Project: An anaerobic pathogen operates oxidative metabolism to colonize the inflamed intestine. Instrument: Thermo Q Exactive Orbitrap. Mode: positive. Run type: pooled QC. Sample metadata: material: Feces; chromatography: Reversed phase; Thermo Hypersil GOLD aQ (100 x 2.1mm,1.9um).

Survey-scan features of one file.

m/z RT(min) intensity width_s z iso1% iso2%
130.966 27.15 3.4e5 3 - - -
141.959 27.15 1.5e6 3 - - -
113.964 27.15 1.4e6 3 - - -
74.096 27.15 8.4e5 6 - - -
83.061 27.15 5.5e5 4 - - -
89.507 27.15 4.2e5 12 - - -
90.526 27.17 6.8e5 2 - - -
82.538 27.20 3.4e5 8 - - -
134.081 27.20 7.2e5 4 - - -
141.959 27.22 1.1e6 1 - - -
90.526 27.22 6.5e5 3 - - -
83.061 27.22 5.5e5 3 1 3 -
99.056 27.23 4.8e5 1 - - -
85.085 27.24 4.4e5 3 - - -
139.982 27.25 5.6e5 8 - - -
76.039 27.25 3.8e5 10 - - -
141.959 27.26 1.2e6 1 - - -
130.966 27.26 3.4e5 1 1 3 -
158.961 27.26 1.2e6 3 - - -
74.096 27.26 4.5e5 4 - - -
74.096 27.27 4.5e5 1 - - -
113.964 27.28 1.1e6 2 - - -
141.959 27.29 1.2e6 1 - - -
90.526 27.29 6.8e5 2 - - -
99.055 27.29 5.3e5 7 - - -
89.507 27.29 3.8e5 9 - - -
74.096 27.29 5.0e5 2 - - -
141.959 27.30 1.2e6 3 - - -
125.986 27.30 4.2e5 20 - - -
90.526 27.31 5.9e5 1 - - -
82.538 27.31 3.6e5 6 - - -
76.039 27.32 3.8e5 4 - - -
139.982 27.34 5.2e5 4 - - -
141.959 27.35 1.2e6 1 - - -
99.056 27.35 4.5e5 1 - - -
118.086 27.36 2.9e6 1 - - -
134.081 27.36 6.2e5 1 - - -
90.526 27.37 6.3e5 3 - - -
113.964 27.37 1.2e6 4 - - -
141.959 27.38 1.3e6 2 1 3 -
113.964 27.38 1.2e6 2 - - -
158.961 27.38 1.1e6 7 - - -
74.096 27.38 9.5e5 5 1 4 -
162.998 27.38 6.5e5 18 - - -
82.538 27.38 3.6e5 7 - - -
90.526 27.38 6.5e5 1 - - -
83.061 27.38 5.2e5 1 1 3 -
139.982 27.39 5.1e5 2 - - -
134.081 27.39 7.1e5 4 - - -
74.096 27.40 4.1e5 2 - - -
90.526 27.40 6.2e5 1 - - -
83.061 27.40 4.9e5 1 - - -
141.959 27.42 1.2e6 2 - - -
90.526 27.42 6.2e5 2 - - -
85.085 27.42 5.3e5 8 - - -
158.961 27.43 1.1e6 1 - - -
139.982 27.43 5.4e5 8 - - -
76.039 27.43 4.0e5 3 - - -
99.055 27.44 5.4e5 9 - - -
83.061 27.45 5.2e5 5 1 3 -
76.039 27.45 3.9e5 3 - - -
90.526 27.45 6.5e5 3 - - -
85.085 27.45 5.6e5 4 - - -
141.959 27.46 1.2e6 2 - - -
74.096 27.47 4.2e5 2 - - -
141.959 27.49 1.2e6 1 - - -
83.061 27.50 4.7e5 1 1 3 -
141.959 27.51 1.4e6 2 - - -
113.964 27.51 1.3e6 10 - - -
158.961 27.51 1.1e6 5 1 3 -
74.096 27.51 7.2e5 2 - - -
90.526 27.52 5.8e5 1 - - -
83.061 27.53 5.3e5 1 - - -
141.959 27.53 1.1e6 1 - - -
134.081 27.53 7.3e5 5 - - -
76.039 27.53 4.1e5 1 - - -
141.959 27.54 1.2e6 1 - - -
76.039 27.55 3.8e5 2 - - -
106.086 27.55 8.3e5 55 - - -
90.526 27.55 6.6e5 5 - - -
83.061 27.56 5.0e5 2 1 4 -
139.982 27.56 5.0e5 7 - - -
99.056 27.56 4.4e5 1 - - -
89.507 27.57 3.9e5 7 - - -
85.085 27.57 5.6e5 1 - - -
85.085 27.59 5.2e5 1 - - -
74.096 27.59 4.4e5 1 - - -
141.959 27.60 1.2e6 1 - - -
74.096 27.61 4.8e5 1 - - -
76.039 27.62 3.8e5 4 - - -
74.096 27.62 4.3e5 3 - - -
141.959 27.63 1.4e6 3 1 3 -
113.964 27.63 1.2e6 4 - - -
158.961 27.63 1.0e6 8 - - -
89.507 27.63 3.9e5 5 - - -
134.081 27.64 7.2e5 3 - - -
76.039 27.65 4.4e5 7 - - -
90.526 27.65 6.7e5 4 - - -
99.055 27.65 5.2e5 1 - - -
83.061 27.65 4.8e5 1 - - -
141.959 27.66 1.3e6 2 - - -
83.061 27.66 4.9e5 1 - - -
99.055 27.67 4.8e5 2 - - -
83.061 27.68 4.9e5 1 - - -
74.096 27.69 4.8e5 3 - - -
162.998 27.69 6.0e5 5 - - -
99.055 27.70 4.8e5 2 - - -
141.959 27.71 1.3e6 2 - - -
83.061 27.71 5.3e5 1 - - -
125.986 27.71 4.0e5 7 - - -
134.081 27.72 7.6e5 6 - - -
90.526 27.72 6.5e5 2 - - -
99.055 27.72 4.9e5 0 - - -
74.096 27.72 4.8e5 1 - - -
139.982 27.73 5.0e5 18 - - -
141.959 27.73 1.4e6 2 - - -
158.961 27.73 1.0e6 5 - - -
74.096 27.73 5.0e5 2 - - -
85.085 27.74 8.1e5 2 - - -
83.061 27.74 5.3e5 2 - - -
99.055 27.74 5.2e5 3 - - -
89.507 27.74 4.1e5 2 - - -
90.526 27.74 6.8e5 2 - - -
82.538 27.74 3.4e5 3 - - -
162.998 27.76 5.8e5 7 - - -
99.055 27.76 5.0e5 1 - - -
134.081 27.76 7.3e5 2 1 7 -
76.039 27.76 4.0e5 1 - - -
83.061 27.77 4.8e5 2 - - -
90.526 27.78 6.5e5 1 - - -
141.959 27.78 1.3e6 3 - - -
158.961 27.78 8.9e5 8 - - -
99.055 27.78 5.2e5 2 - - -
82.538 27.78 3.7e5 3 - - -
134.081 27.79 7.5e5 4 - - -
74.096 27.79 3.5e5 1 - - -
106.086 27.79 8.6e5 7 - - -
82.538 27.81 3.5e5 4 - - -
90.526 27.82 6.2e5 3 - - -
99.056 27.82 4.9e5 2 - - -
76.039 27.83 4.1e5 2 1 3 -
141.959 27.84 1.3e6 4 - - -
90.526 27.84 6.7e5 2 - - -
74.096 27.84 3.9e5 3 - - -
83.061 27.84 5.2e5 3 - - -
89.507 27.84 4.4e5 5 - - -
158.003 27.85 3.7e5 13 - - -
85.085 27.86 8.5e5 1 - - -
134.081 27.87 7.7e5 3 - - -
99.055 27.87 5.0e5 3 - - -
141.959 27.87 1.3e6 5 1 4 -
113.964 27.87 1.3e6 14 - - -
90.526 27.87 7.0e5 2 - - -
83.061 27.88 4.9e5 2 - - -
82.538 27.88 3.4e5 1 - - -
76.039 27.88 4.0e5 2 - - -
134.081 27.88 7.5e5 1 - - -
162.998 27.89 5.5e5 6 - - -
82.538 27.89 3.3e5 1 - - -
90.526 27.90 7.2e5 3 - - -
85.085 27.90 1.1e6 2 - - -
89.507 27.91 4.5e5 4 - - -
134.081 27.92 7.2e5 1 - - -
76.039 27.92 4.5e5 7 1 2 -
83.061 27.92 4.8e5 1 1 7 -
89.507 27.92 4.7e5 3 - - -
134.081 27.93 7.5e5 1 - - -
113.964 27.93 1.3e6 2 - - -
99.055 27.94 5.2e5 3 - - -
113.964 27.94 1.1e6 1 - - -
134.081 27.94 7.6e5 1 - - -
90.526 27.94 7.0e5 1 - - -
83.061 27.94 5.3e5 1 - - -
141.959 27.95 1.3e6 1 - - -
90.526 27.95 7.2e5 3 - - -
82.538 27.95 3.9e5 3 - - -
134.081 27.96 7.7e5 1 - - -
141.959 27.96 1.4e6 1 - - -
106.086 27.96 9.0e5 7 - - -
141.959 27.97 1.4e6 1 - - -
99.056 27.97 5.4e5 2 - - -
74.096 27.97 3.5e5 5 - - -
139.982 27.97 4.5e5 12 - - -
162.998 27.98 5.5e5 4 - - -
82.538 27.98 3.5e5 1 - - -
89.507 27.99 4.8e5 4 - - -
141.959 27.99 1.4e6 1 - - -
134.081 27.99 7.3e5 2 - - -
83.061 28.01 5.1e5 5 - - -
99.055 28.01 4.9e5 3 - - -
90.526 28.01 6.9e5 1 - - -
141.959 28.02 1.4e6 1 - - -
106.086 28.02 8.7e5 2 - - -
158.961 28.02 8.5e5 12 - - -
134.081 28.02 7.7e5 1 - - -
74.096 28.02 3.6e5 4 - - -
141.959 28.03 1.4e6 2 - - -
158.003 28.03 3.6e5 6 - - -
89.507 28.03 4.3e5 1 - - -
90.526 28.03 6.6e5 1 - - -
134.081 28.04 7.6e5 1 - - -
99.056 28.04 4.3e5 1 - - -
82.538 28.04 3.6e5 1 - - -
89.507 28.06 4.9e5 1 - - -
83.061 28.06 5.4e5 4 - - -
82.538 28.07 3.5e5 1 - - -
125.986 28.07 4.2e5 24 - - -
141.959 28.08 1.4e6 3 - - -
134.081 28.08 7.8e5 4 - - -
162.998 28.08 5.0e5 4 - - -
82.538 28.08 3.6e5 2 - - -
83.061 28.10 4.9e5 3 - - -
158.961 28.10 7.6e5 7 - - -
90.526 28.11 6.7e5 5 - - -
76.039 28.11 4.4e5 8 - - -
134.081 28.11 7.8e5 2 - - -
141.959 28.12 1.3e6 1 - - -
82.538 28.12 3.9e5 1 - - -
89.507 28.12 5.4e5 7 - - -
141.959 28.14 1.4e6 1 - - -
82.538 28.14 3.5e5 1 - - -
99.055 28.14 5.3e5 7 - - -
76.039 28.15 3.9e5 2 - - -
99.055 28.15 4.8e5 1 - - -
139.982 28.16 4.1e5 1 - - -
141.959 28.16 1.4e6 1 1 3 -
74.096 28.16 3.6e5 1 - - -
125.986 28.17 4.2e5 1 - - -
141.959 28.17 1.4e6 1 - - -
76.039 28.17 4.1e5 2 - - -
82.538 28.17 3.4e5 1 - - -
113.964 28.18 1.3e6 4 - - -
141.959 28.18 1.5e6 1 - - -
139.982 28.18 4.2e5 2 - - -
99.055 28.19 5.2e5 1 - - -
162.998 28.19 4.8e5 12 - - -
125.986 28.19 4.3e5 4 - - -
82.538 28.19 3.5e5 4 - - -
90.526 28.19 7.1e5 2 - - -
89.507 28.20 5.3e5 1 - - -
141.959 28.21 1.5e6 1 - - -
83.061 28.21 4.9e5 4 1 9 -
141.959 28.21 1.4e6 1 - - -
90.526 28.21 6.4e5 1 - - -
76.039 28.21 3.8e5 1 1 3 -
139.982 28.22 3.7e5 1 - - -
139.982 28.23 4.3e5 1 - - -
141.959 28.23 1.4e6 4 - - -
134.081 28.23 7.9e5 8 - - -
89.507 28.23 5.5e5 3 - - -
99.055 28.24 5.1e5 3 - - -
139.982 28.25 4.3e5 2 - - -
158.961 28.25 8.1e5 3 - - -
90.526 28.25 6.6e5 1 - - -
82.538 28.25 3.5e5 2 - - -
99.055 28.26 4.8e5 2 - - -
90.526 28.26 6.8e5 1 - - -
76.039 28.26 4.4e5 5 - - -
113.964 28.28 1.3e6 4 - - -
90.526 28.28 7.2e5 1 - - -
158.961 28.28 7.2e5 1 - - -
99.055 28.28 5.4e5 3 - - -
141.959 28.28 1.6e6 2 - - -
134.081 28.28 8.4e5 1 - - -
83.061 28.28 5.3e5 4 1 8 -
125.986 28.28 4.1e5 3 - - -
89.507 28.29 5.7e5 1 - - -
82.538 28.30 3.4e5 2 - - -
158.003 28.31 3.5e5 9 - - -
158.961 28.31 7.3e5 5 - - -
82.538 28.31 3.4e5 2 - - -
125.986 28.32 4.2e5 2 - - -
76.040 28.32 3.7e5 1 - - -
139.982 28.32 4.2e5 4 - - -
134.081 28.32 7.5e5 2 - - -
90.526 28.32 6.7e5 2 - - -
83.061 28.33 3.8e5 1 - - -
76.039 28.34 4.3e5 2 - - -
90.526 28.34 7.1e5 1 - - -
99.055 28.34 4.9e5 1 - - -
125.986 28.34 4.5e5 1 - - -
125.986 28.36 4.0e5 1 - - -
76.039 28.36 4.7e5 3 - - -
139.982 28.36 4.2e5 2 - - -
141.959 28.37 1.5e6 3 - - -
113.964 28.37 1.3e6 4 - - -
89.507 28.37 5.6e5 1 - - -
90.526 28.38 6.5e5 3 - - -
158.961 28.38 6.5e5 1 - - -
141.959 28.39 1.6e6 4 1 3 -
83.061 28.39 4.9e5 1 - - -
99.055 28.39 4.9e5 3 - - -
162.998 28.39 4.9e5 10 - - -
134.081 28.39 8.2e5 8 - - -
113.964 28.41 1.3e6 2 - - -
139.982 28.41 4.0e5 3 - - -
82.538 28.42 3.5e5 2 - - -
83.061 28.42 4.9e5 3 - - -
90.526 28.43 6.4e5 2 - - -
76.039 28.44 4.3e5 5 - - -
82.538 28.46 4.0e5 6 - - -
113.964 28.46 1.3e6 1 1 3 -
141.959 28.47 1.5e6 1 - - -
134.081 28.47 8.0e5 3 - - -
83.061 28.47 5.0e5 3 - - -
139.982 28.47 4.2e5 5 1 4 -
90.526 28.47 7.6e5 4 - - -
99.055 28.47 5.1e5 1 - - -
141.959 28.48 1.4e6 1 - - -
113.964 28.49 1.4e6 6 - - -
158.003 28.49 3.6e5 19 - - -
99.055 28.49 5.0e5 1 - - -
89.507 28.51 6.1e5 5 - - -
76.039 28.51 4.8e5 4 - - -
162.998 28.52 4.9e5 5 - - -
141.959 28.53 1.5e6 2 - - -
99.055 28.53 4.6e5 1 - - -
125.986 28.55 4.3e5 1 - - -
141.959 28.55 1.5e6 1 - - -
158.961 28.55 6.7e5 8 - - -
99.055 28.55 4.6e5 2 - - -
82.538 28.56 3.3e5 2 - - -
139.982 28.56 4.2e5 4 - - -
89.507 28.56 4.0e5 2 - - -
90.526 28.56 7.1e5 2 - - -
99.055 28.57 4.9e5 1 - - -
82.538 28.58 3.3e5 1 - - -
90.526 28.58 7.1e5 1 - - -
99.055 28.58 4.7e5 1 - - -
89.507 28.59 5.3e5 2 - - -
125.986 28.59 3.9e5 2 - - -
141.959 28.60 1.5e6 2 1 4 -
90.526 28.61 6.1e5 1 - - -
83.061 28.61 4.9e5 5 - - -
139.982 28.62 3.8e5 1 - - -
90.526 28.63 7.3e5 1 - - -
141.959 28.63 1.5e6 1 - - -
99.055 28.63 4.9e5 1 - - -
82.538 28.63 3.5e5 1 - - -
134.081 28.63 7.9e5 3 - - -
141.959 28.64 1.5e6 1 - - -
158.961 28.64 6.3e5 1 - - -
125.986 28.65 4.1e5 3 - - -
90.526 28.65 6.4e5 1 - - -
90.526 28.66 7.2e5 1 - - -
99.055 28.66 4.9e5 2 - - -
83.061 28.66 4.8e5 3 - - -
82.538 28.66 3.7e5 4 - - -
141.959 28.67 1.5e6 2 - - -
139.982 28.67 4.2e5 2 - - -
99.056 28.67 4.5e5 1 - - -
83.061 28.67 4.8e5 1 - - -
90.526 28.68 7.1e5 1 - - -
83.061 28.68 4.9e5 2 1 9 -
76.039 28.68 4.5e5 4 - - -
141.959 28.70 1.5e6 1 - - -
139.982 28.70 4.2e5 2 - - -
90.526 28.70 7.2e5 2 - - -
99.055 28.70 4.8e5 2 - - -
162.998 28.71 5.0e5 30 - - -
82.538 28.71 3.4e5 1 - - -
141.959 28.71 1.6e6 1 1 4 1
141.959 28.72 1.6e6 1 - - -
134.081 28.72 8.0e5 8 - - -
83.061 28.73 4.8e5 1 - - -
125.986 28.73 4.1e5 3 - - -
89.507 28.73 5.6e5 10 - - -
82.538 28.74 3.4e5 2 - - -
99.055 28.75 4.9e5 2 - - -
125.986 28.75 4.1e5 1 - - -
83.061 28.76 4.8e5 2 - - -
139.982 28.76 3.9e5 1 - - -
141.959 28.77 1.5e6 1 - - -
90.526 28.77 6.9e5 2 - - -
82.538 28.77 3.6e5 2 - - -
158.961 28.78 5.9e5 1 - - -
139.982 28.78 4.2e5 1 - - -
158.003 28.79 3.6e5 6 - - -
141.959 28.79 1.6e6 1 - - -
89.507 28.80 5.8e5 3 - - -
125.986 28.80 4.3e5 2 - - -
76.039 28.81 4.3e5 4 - - -
90.526 28.82 6.5e5 1 - - -
76.039 28.82 4.0e5 2 - - -
83.061 28.83 4.6e5 4 - - -
139.982 28.83 3.9e5 4 - - -
141.959 28.83 1.5e6 1 - - -
89.507 28.84 5.5e5 2 - - -
90.526 28.85 6.5e5 2 - - -
98.512 28.85 2.0e6 43 - - -
89.507 28.85 4.3e5 1 - - -
99.055 28.86 4.7e5 3 - - -
76.039 28.86 4.1e5 3 - - -
89.507 28.87 6.0e5 1 - - -
99.055 28.87 4.7e5 1 - - -
74.096 28.87 3.4e5 6 1 5 -
125.986 28.87 4.1e5 4 - - -
141.959 28.88 1.6e6 4 - - -
158.961 28.88 7.6e5 9 - - -
89.507 28.88 6.1e5 2 - - -
